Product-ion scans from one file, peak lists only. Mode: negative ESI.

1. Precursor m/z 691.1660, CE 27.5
- 59.0139,10
- 117.0347,31
- 145.0297,100
- 209.1186,15
- 655.1899,7

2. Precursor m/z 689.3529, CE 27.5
- 59.0140,85
- 61.9884,88
- 66.0223,80
- 591.6249,100
- 592.8060,96

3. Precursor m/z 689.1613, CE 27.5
- 110.0612,11
- 120.0456,5
- 164.0354,100
- 362.0653,11

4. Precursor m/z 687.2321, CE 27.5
- 61.9887,8
- 70.0734,5
- 78.8887,5
- 88.0136,5
- 185.7763,6
- 262.7404,5
- 279.2327,6
- 410.4944,6
- 438.1325,7
- 481.1530,90
- 495.1677,25
- 525.8467,6
- 555.1891,85
- 572.1575,33
- 641.2306,43
- 643.2407,8
- 687.2311,100

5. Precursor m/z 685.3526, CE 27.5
- 117.0346,12
- 119.0503,43
- 135.0453,10
- 145.0297,47
- 161.0245,12
- 163.0403,43
- 425.3074,6
- 649.3759,100

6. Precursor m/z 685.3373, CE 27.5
- 59.0139,33
- 121.0295,8
- 209.1184,4
- 487.3075,100
- 685.3383,15

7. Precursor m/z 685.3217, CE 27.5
- 62.9570,82
- 300.8918,91
- 494.7006,94
- 601.7482,100

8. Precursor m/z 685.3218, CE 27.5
- 82.9545,100
- 110.0370,67
- 272.9758,72
- 598.4874,65
- 663.2671,79

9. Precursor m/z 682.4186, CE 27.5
- 59.0139,7
- 61.9884,100

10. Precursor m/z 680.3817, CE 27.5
- 61.9884,100

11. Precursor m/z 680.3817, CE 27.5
- 61.9884,100

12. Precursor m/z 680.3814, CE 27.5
- 61.9884,100

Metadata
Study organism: Prunus persica
Instrument: Q Exactive
Data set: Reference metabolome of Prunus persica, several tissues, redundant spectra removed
